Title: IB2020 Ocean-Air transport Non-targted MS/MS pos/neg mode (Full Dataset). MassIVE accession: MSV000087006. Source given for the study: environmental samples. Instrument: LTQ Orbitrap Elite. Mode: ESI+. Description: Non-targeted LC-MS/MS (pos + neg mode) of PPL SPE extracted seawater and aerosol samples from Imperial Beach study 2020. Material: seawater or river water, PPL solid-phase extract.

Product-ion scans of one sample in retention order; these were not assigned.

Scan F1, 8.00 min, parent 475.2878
#ProductMz, Abundance
474.271, 0.117
475.285, 1.000

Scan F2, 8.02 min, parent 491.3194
#ProductMz, Abundance
490.302, 0.117
491.317, 1.000

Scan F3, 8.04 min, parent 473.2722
#ProductMz, Abundance
473.270, 1.000

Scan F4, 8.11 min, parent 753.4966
#ProductMz, Abundance
753.495, 1.000

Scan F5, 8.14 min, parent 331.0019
#ProductMz, Abundance
271.171, 1.000
312.198, 0.831
313.181, 0.848
313.215, 0.877

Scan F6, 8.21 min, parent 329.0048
#ProductMz, Abundance
311.204, 1.000

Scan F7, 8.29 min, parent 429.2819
#ProductMz, Abundance
387.234, 0.013
429.281, 1.000

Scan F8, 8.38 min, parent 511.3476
#ProductMz, Abundance
145.084, 0.858
503.992, 1.000

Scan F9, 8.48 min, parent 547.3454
#ProductMz, Abundance
547.345, 1.000

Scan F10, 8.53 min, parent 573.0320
#ProductMz, Abundance
98.984, 0.046
124.999, 0.798
143.010, 0.044
169.025, 1.000
201.007, 0.073
245.033, 0.154
267.002, 0.304
343.009, 0.159
345.009, 0.050
391.156, 0.064

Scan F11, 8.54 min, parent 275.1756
#ProductMz, Abundance
274.078, 0.642
275.077, 1.000
275.106, 0.228
275.144, 0.328
275.165, 0.073
275.180, 0.064
275.202, 0.134

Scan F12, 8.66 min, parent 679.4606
#ProductMz, Abundance
679.458, 1.000

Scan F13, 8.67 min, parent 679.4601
#ProductMz, Abundance
679.458, 1.000

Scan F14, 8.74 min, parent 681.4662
#ProductMz, Abundance
680.462, 0.442
681.465, 1.000

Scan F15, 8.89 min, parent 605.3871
#ProductMz, Abundance
605.385, 1.000

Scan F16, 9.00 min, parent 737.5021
#ProductMz, Abundance
385.219, 0.006
737.501, 1.000

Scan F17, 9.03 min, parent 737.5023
#ProductMz, Abundance
737.502, 1.000
737.663, 0.028

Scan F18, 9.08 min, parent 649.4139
#ProductMz, Abundance
649.412, 1.000
649.546, 0.029

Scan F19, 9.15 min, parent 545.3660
#ProductMz, Abundance
503.315, 0.007
545.364, 1.000

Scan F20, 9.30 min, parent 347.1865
#ProductMz, Abundance
265.108, 0.636
266.111, 0.108
347.186, 1.000

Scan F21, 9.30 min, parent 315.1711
#ProductMz, Abundance
114.961, 0.026
153.102, 0.025
154.108, 0.304
170.085, 0.517
186.164, 0.029
283.113, 0.026
315.169, 1.000

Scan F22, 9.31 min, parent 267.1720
#ProductMz, Abundance
98.984, 0.068
225.127, 0.053
225.163, 0.027
233.038, 0.066
243.023, 0.052
247.017, 0.030
249.126, 0.031
255.023, 0.031
261.033, 0.061
267.173, 1.000

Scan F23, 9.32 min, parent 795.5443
#ProductMz, Abundance
795.543, 1.000
795.724, 0.031

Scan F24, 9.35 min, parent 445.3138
#ProductMz, Abundance
444.300, 0.126
445.312, 1.000

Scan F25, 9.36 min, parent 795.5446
#ProductMz, Abundance
515.311, 0.006
795.541, 1.000

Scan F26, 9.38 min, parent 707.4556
#ProductMz, Abundance
707.453, 1.000

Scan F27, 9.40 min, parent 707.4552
#ProductMz, Abundance
707.452, 1.000

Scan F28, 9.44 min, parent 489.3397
#ProductMz, Abundance
489.338, 1.000

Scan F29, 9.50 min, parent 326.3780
#ProductMz, Abundance
325.094, 0.005
325.329, 0.013
326.012, 0.035
326.109, 0.160
326.377, 1.000

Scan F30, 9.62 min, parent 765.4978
#ProductMz, Abundance
765.492, 1.000

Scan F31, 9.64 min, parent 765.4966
#ProductMz, Abundance
765.493, 1.000
765.612, 0.032

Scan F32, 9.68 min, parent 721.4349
#ProductMz, Abundance
721.431, 1.000

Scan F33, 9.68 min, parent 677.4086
#ProductMz, Abundance
677.405, 1.000

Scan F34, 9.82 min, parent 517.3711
#ProductMz, Abundance
516.358, 0.123
517.379, 1.000

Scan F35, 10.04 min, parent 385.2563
#ProductMz, Abundance
385.253, 1.000
385.295, 0.574

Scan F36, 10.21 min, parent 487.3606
#ProductMz, Abundance
486.304, 0.031
487.320, 1.000
487.356, 0.889
487.447, 0.031

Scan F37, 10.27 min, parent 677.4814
#ProductMz, Abundance
677.479, 1.000

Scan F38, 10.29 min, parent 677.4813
#ProductMz, Abundance
677.479, 1.000
677.577, 0.031

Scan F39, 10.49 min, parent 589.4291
#ProductMz, Abundance
589.427, 1.000

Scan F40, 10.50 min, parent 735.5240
#ProductMz, Abundance
474.376, 0.009
735.520, 1.000

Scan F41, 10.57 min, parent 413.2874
#ProductMz, Abundance
382.274, 1.000

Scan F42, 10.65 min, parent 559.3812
#ProductMz, Abundance
559.379, 1.000

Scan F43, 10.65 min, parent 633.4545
#ProductMz, Abundance
633.453, 1.000

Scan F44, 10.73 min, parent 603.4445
#ProductMz, Abundance
603.442, 1.000
603.563, 0.028

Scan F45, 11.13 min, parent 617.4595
#ProductMz, Abundance
107.038, 0.010
121.100, 0.015
133.086, 0.012
147.115, 0.012
173.134, 0.011
182.846, 0.011
249.179, 0.011
355.056, 0.013
538.805, 0.014
617.464, 1.000

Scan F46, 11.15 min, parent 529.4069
#ProductMz, Abundance
529.405, 1.000

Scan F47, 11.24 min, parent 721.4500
#ProductMz, Abundance
137.115, 0.014
173.065, 0.015
472.475, 0.019
489.309, 0.032
549.264, 0.018
618.553, 0.018
672.033, 0.016
689.419, 0.168
703.431, 0.018
721.453, 1.000

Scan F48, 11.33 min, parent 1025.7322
#ProductMz, Abundance
53.065, 0.016
73.085, 0.017
89.098, 0.016
125.878, 0.017
205.812, 0.016
367.271, 0.017
722.079, 0.016
831.648, 0.017
972.083, 0.017
1025.729, 1.000

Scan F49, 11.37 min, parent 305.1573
#ProductMz, Abundance
95.085, 0.005
109.101, 0.007
121.101, 0.005
149.132, 0.006
163.147, 0.007
245.190, 0.005
273.184, 0.016
305.156, 1.000

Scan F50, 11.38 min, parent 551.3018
#ProductMz, Abundance
519.270, 0.006
522.300, 0.008
523.308, 0.035
524.310, 0.014
551.300, 1.000

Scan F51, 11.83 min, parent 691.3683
#ProductMz, Abundance
84.080, 0.016
87.975, 0.008
273.096, 0.008
285.919, 0.008
311.294, 0.008
428.388, 0.012
563.281, 0.008
571.415, 0.042
643.205, 0.008
691.364, 1.000

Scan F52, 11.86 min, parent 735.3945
#ProductMz, Abundance
60.899, 0.013
67.884, 0.014
268.025, 0.018
283.261, 0.024
307.126, 0.013
311.294, 0.092
312.297, 0.027
474.371, 0.028
615.434, 0.022
735.385, 1.000

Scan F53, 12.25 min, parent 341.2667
#ProductMz, Abundance
341.118, 0.021
341.229, 0.110
341.265, 1.000
341.360, 0.162
341.394, 0.029

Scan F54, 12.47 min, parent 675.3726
#ProductMz, Abundance
98.933, 0.005
106.952, 0.005
311.869, 0.007
435.280, 0.023
436.275, 0.006
456.956, 0.006
555.420, 0.034
675.369, 1.000

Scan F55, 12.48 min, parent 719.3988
#ProductMz, Abundance
116.978, 0.007
119.029, 0.007
125.878, 0.008
149.006, 0.007
315.672, 0.010
357.144, 0.010
486.782, 0.010
599.444, 0.035
683.121, 0.007
719.394, 1.000

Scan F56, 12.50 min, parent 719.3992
#ProductMz, Abundance
70.939, 0.016
110.886, 0.018
357.144, 0.017
385.178, 0.028
423.088, 0.019
447.547, 0.016
478.275, 0.016
509.752, 0.017
599.439, 0.028
719.392, 1.000

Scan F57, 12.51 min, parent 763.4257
#ProductMz, Abundance
105.142, 0.023
152.020, 0.023
203.031, 0.023
283.263, 0.032
311.293, 0.265
312.296, 0.074
339.324, 0.093
340.325, 0.039
733.019, 0.023
763.415, 1.000

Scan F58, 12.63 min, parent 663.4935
#ProductMz, Abundance
309.277, 0.108
310.282, 0.065
311.295, 0.040
421.264, 0.069
435.281, 0.344
495.264, 0.074
522.457, 0.053
576.447, 0.037
645.477, 0.037
663.485, 1.000

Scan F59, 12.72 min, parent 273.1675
#ProductMz, Abundance
272.062, 0.006
273.059, 0.025
273.093, 0.117
273.130, 0.197
273.166, 1.000

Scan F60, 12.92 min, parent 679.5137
#ProductMz, Abundance
435.280, 0.104
436.284, 0.237
437.287, 0.256
438.291, 0.013
449.299, 0.014
450.301, 0.016
451.303, 0.021
592.480, 0.011
661.501, 0.037
679.511, 1.000

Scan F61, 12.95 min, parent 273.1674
#ProductMz, Abundance
255.175, 0.005
273.166, 1.000

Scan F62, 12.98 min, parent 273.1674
#ProductMz, Abundance
272.062, 0.008
273.060, 0.024
273.094, 0.106
273.130, 0.194
273.166, 1.000

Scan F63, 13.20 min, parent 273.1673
#ProductMz, Abundance
273.093, 0.122
273.130, 0.192
273.166, 1.000

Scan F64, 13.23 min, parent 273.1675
#ProductMz, Abundance
255.174, 0.007
273.166, 1.000

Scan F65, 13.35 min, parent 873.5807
#ProductMz, Abundance
533.252, 0.228
534.255, 0.596
535.259, 0.497
592.264, 0.098
593.270, 0.480
594.274, 1.000
595.279, 0.648
873.576, 0.207

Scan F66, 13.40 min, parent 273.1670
#ProductMz, Abundance
273.095, 0.110
273.129, 0.201
273.166, 1.000

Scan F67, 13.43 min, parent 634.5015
#ProductMz, Abundance
348.249, 0.504
349.253, 0.087
362.265, 0.308
363.268, 0.050
634.499, 1.000

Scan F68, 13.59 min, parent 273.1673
#ProductMz, Abundance
272.061, 0.006
273.094, 0.117
273.129, 0.186
273.166, 1.000

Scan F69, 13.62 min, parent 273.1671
#ProductMz, Abundance
273.095, 0.123
273.129, 0.204
273.166, 1.000

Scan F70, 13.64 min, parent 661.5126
#ProductMz, Abundance
84.080, 0.043
309.278, 0.052
419.285, 0.554
419.325, 0.029
420.288, 0.098
433.299, 0.027
661.509, 1.000

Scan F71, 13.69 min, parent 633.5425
#ProductMz, Abundance
74.046, 0.008
84.081, 0.008
171.790, 0.009
175.143, 0.008
231.070, 0.012
271.257, 0.009
289.160, 0.008
391.286, 0.009
404.143, 0.008
633.541, 1.000

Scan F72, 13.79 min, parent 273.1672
#ProductMz, Abundance
255.174, 0.005
273.166, 1.000

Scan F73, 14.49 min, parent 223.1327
#ProductMz, Abundance
89.059, 0.323
117.054, 1.000
145.101, 0.384
149.095, 0.618
149.132, 0.361
163.075, 0.531
163.111, 0.897
163.147, 0.363
191.106, 0.804
205.121, 0.650

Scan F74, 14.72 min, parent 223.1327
#ProductMz, Abundance
89.059, 0.333
117.054, 1.000
145.100, 0.352
149.095, 0.642
149.132, 0.389
163.075, 0.485
163.111, 0.832
177.127, 0.367
191.106, 0.805
205.122, 0.700

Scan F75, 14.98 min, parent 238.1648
#ProductMz, Abundance
149.096, 0.492
150.099, 0.798
164.151, 0.668
206.026, 0.579
206.080, 0.910
206.118, 0.856
206.162, 0.620
220.096, 0.786
220.137, 1.000
220.177, 0.475

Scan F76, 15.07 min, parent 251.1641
#ProductMz, Abundance
89.059, 0.252
177.126, 0.123
191.106, 0.172
191.142, 0.185
195.101, 0.169
205.121, 0.111
219.137, 0.225
233.115, 0.132
233.152, 0.214
251.162, 1.000

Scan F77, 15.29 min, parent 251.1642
#ProductMz, Abundance
177.127, 0.212
191.106, 0.210
191.143, 0.145
195.102, 0.172
205.121, 0.181
205.158, 0.158
219.137, 0.209
233.115, 0.159
233.152, 0.292
251.165, 1.000
